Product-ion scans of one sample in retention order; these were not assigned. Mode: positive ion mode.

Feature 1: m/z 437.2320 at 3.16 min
strong (>30%): 437.2357
medium (5-30%): 79.0113 127.0792 162.0950 256.0691 265.1133 289.0748 310.9976 319.0589 345.1178 357.3634 358.3800 362.1123 397.8745 398.2477 430.2564 435.1958 435.6734

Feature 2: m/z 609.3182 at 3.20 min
strong (>30%): 253.1980 323.1319 325.1601 338.1063 351.1785 353.2104 357.1715 359.0699 369.2257 421.0625 421.1319 508.6614 527.9364 592.1761 606.2064 607.0906 607.2336 607.6194

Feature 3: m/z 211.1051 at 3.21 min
strong (>30%): 95.0517 105.0301 105.0689 125.0991 135.0789 138.1332 147.0181 151.0735 153.0861 154.9634 166.1235 167.0611 173.1272 175.9619 195.1230 209.0730 209.1272 209.1565

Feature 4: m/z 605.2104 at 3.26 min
strong (>30%): 152.9975 191.0630 234.9854 249.1134 267.1101 321.1208 323.1487 339.2090 340.1774 349.1079 363.1852 430.1741 459.3553 479.4838 484.2110 499.0874 517.1539 603.2050

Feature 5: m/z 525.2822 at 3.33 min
strong (>30%): 327.1508 519.2421 523.1179 525.2891
medium (5-30%): 125.0523 131.0473 137.0708 181.0535 189.0871 190.0737 203.0985 267.1591 283.1523 301.1159 345.1361 365.1979 465.0802 523.2681

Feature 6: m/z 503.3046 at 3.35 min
strong (>30%): 145.0554 159.0885 181.0531 237.0645 238.0461 249.1384 257.0988 265.1423 274.1527 315.2273 329.1343 360.2059 361.0412 380.2562 439.1115 478.1333 498.8514 501.2771

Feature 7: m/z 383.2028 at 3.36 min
strong (>30%): 381.1917 383.2053
medium (5-30%): 150.0574 206.1282 253.0618 255.0858 267.1165 296.1494 301.0987 315.6872 343.8690 354.0787 360.0775 365.1866 367.1938 373.2137 380.2290 381.2504

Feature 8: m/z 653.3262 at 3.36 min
strong (>30%): 149.0595 227.0415 267.3116 282.1328 290.1586 307.1451 331.1414 336.1292 339.1720 353.1916 367.1785 381.1882 399.1383 443.2000 524.7672 563.1414 650.2805 653.3227

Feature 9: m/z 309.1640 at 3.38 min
strong (>30%): 137.0640 237.1015 249.1574 253.0050 253.1380 272.8923 273.1192 277.0706 293.1296 293.2080 307.1070 307.1491 309.1671
medium (5-30%): 110.0411 127.0367 213.1013 271.1033 293.1744

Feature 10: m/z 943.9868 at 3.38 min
strong (>30%): 185.0422 219.1138 333.8600 337.1228 339.1247 367.2132 368.1749 369.1877 470.0861 582.1691 589.1822 599.2127 762.1726 779.1572 810.2679 844.2474 939.8062 943.9871

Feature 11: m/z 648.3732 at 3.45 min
strong (>30%): 99.0434 138.9296 143.1201 175.0731 177.1121 224.0762 261.1259 272.9840 293.0576 307.1100 307.1486 335.1445 367.2089 482.2635 538.8716 615.2324 619.2328 645.2703

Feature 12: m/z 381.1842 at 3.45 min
strong (>30%): 111.1168 112.9750 125.0945 153.0835 177.1015 181.0513 183.0385 205.0404 220.1518 306.1481 309.1889 329.1017 345.1915 361.1620 362.1689 365.2245 371.2360 379.1693

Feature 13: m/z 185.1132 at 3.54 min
strong (>30%): 185.1154
medium (5-30%): 101.0441 115.0064 127.0948 130.9880 141.9700 145.1008 153.1303 156.1374 157.0090 159.9707 163.1100 163.1787 167.1047 168.1096
weak (<5%): 172.1908

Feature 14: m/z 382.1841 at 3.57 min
strong (>30%): 249.1435 382.1895
medium (5-30%): 155.0698 174.9940 199.1074 211.1355 221.1481 230.1227 241.1297 242.1074 248.1341 274.1294 285.1724 352.1373 371.1901 379.1776 379.7010 380.1828

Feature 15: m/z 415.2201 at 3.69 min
strong (>30%): 111.0433 124.0926 167.0713 173.0538 190.0681 231.1111 259.0459 282.8112 293.6780 299.1435 301.0640 309.1888 371.1716 372.1377 374.1022 380.6519 404.7239 415.2227

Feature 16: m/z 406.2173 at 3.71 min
strong (>30%): 135.0487 169.1228 190.1286 207.0947 265.1196 324.1127 325.9319 370.2166 389.1948 394.7084 395.2266 395.7223 403.1439 403.1919 404.2105 406.2155
medium (5-30%): 331.2354 365.2283

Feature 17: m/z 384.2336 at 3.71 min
strong (>30%): 141.0561 177.0432 183.0708 198.1202 199.1244 221.0653 223.0881 267.0936 269.1664 289.1660 295.1945 325.1240 325.2101 335.2466 364.1108 365.2054 366.1950 369.1719

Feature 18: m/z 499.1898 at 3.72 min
strong (>30%): 499.1933
medium (5-30%): 143.1179 151.0384 154.0678 173.0775 243.1220 266.1383 267.1360 277.0771 280.8601 303.1954 313.0961 383.0987 391.7525 415.1573 454.1486 456.2007 497.1965

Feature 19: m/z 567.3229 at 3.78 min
strong (>30%): 567.3220
medium (5-30%): 111.0454 181.0478 184.0739 195.1255 211.1066 251.0866 267.0609 349.1892 360.7006 382.2145 498.7977 508.9213 518.6297 546.3311 565.2399 565.2574 565.6423

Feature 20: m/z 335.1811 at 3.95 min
strong (>30%): 335.1814
medium (5-30%): 115.0599 144.0838 167.1074 204.1381 206.0564 212.1376 219.1373 223.0883 235.8495 239.2269 245.0368 260.1428 274.8123 293.1805 296.9035 307.0958 333.1783

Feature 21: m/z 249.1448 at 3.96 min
strong (>30%): 249.1446
medium (5-30%): 115.0556 123.0815 125.9598 135.0534 135.0696 177.0618 189.1200 191.1042 200.1115 210.9651 211.9926 220.0988 223.9303 229.0342 231.0266 246.9316 247.1224

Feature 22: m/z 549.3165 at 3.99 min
strong (>30%): 203.0334 285.2433 341.6950 413.2048 488.9919 503.2711 503.5792 508.5851 508.9162 515.9232 518.6075 523.2001 528.2610 530.4912 545.9222 547.3032 547.3257 547.6322

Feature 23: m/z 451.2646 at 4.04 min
strong (>30%): 449.2167 449.2454 451.2674
medium (5-30%): 137.0570 169.0867 189.0216 208.0957 221.0862 265.1652 268.1651 272.1923 276.1635 333.1620 393.2208 400.7142 429.2250 436.5131 438.8741

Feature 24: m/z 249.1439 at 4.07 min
strong (>30%): 214.9763 227.0956 249.1471
medium (5-30%): 105.0689 119.0890 133.1037 154.0603 156.0878 173.8403 193.9791 203.0844 211.0605 213.1301 216.0808 228.0864 231.1779 232.1321 246.9003

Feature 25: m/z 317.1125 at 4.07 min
strong (>30%): 317.1109
medium (5-30%): 92.0677 98.9762 98.9900 107.0489 115.0406 136.0522 144.0576 152.0535 259.0685 260.0994 261.1678 279.1359 282.1892 283.1831 297.6893 298.1084 306.6674

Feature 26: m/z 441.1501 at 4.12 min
strong (>30%): 105.0730 119.0891 135.0812 137.1036 157.0965 189.1338 221.1454 237.0708 239.1192 271.2769 275.1457 291.1258 298.1670 315.1921 335.1266 371.2210 404.2000 441.1537

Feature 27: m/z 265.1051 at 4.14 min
strong (>30%): 115.0514 155.0601 156.0580 167.0328 167.1049 173.0565 174.0687 179.0378 196.9231 205.0863 205.1261 207.1063 207.2123 217.0890 220.1018 227.1196 235.1043 249.1471

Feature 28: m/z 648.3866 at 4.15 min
strong (>30%): 102.0631 133.0831 205.0862 230.1139 282.1024 294.0980 349.1937 376.0608 391.1422 395.1992 436.1638 441.2539 449.2840 595.3674 605.5214 646.3836 646.8340 648.3860

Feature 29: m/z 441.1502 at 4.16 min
strong (>30%): 123.0440 129.0885 153.1009 163.1102 185.0097 188.1115 221.1336 232.1777 261.1101 273.2309 274.2221 322.1702 361.1624 391.2407 415.0114 439.1829 439.2258 441.1568

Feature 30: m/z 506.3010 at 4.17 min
strong (>30%): 134.0838 165.0913 199.1218 221.1336 241.0992 243.1525 251.0743 265.1652 280.1768 317.2130 323.8586 396.1574 435.2763 467.1518 473.2500 483.9270 489.2739 489.9389

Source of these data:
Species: Homo sapiens
MS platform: maXis
Preparation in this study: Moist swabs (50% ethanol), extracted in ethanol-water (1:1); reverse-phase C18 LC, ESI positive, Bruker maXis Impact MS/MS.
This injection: clinical group: healthy; extract: ethanol-water (1:1); method: electrospray ionization (positive), C18 reverse phase, maXis Impact; material: skin swab
Project: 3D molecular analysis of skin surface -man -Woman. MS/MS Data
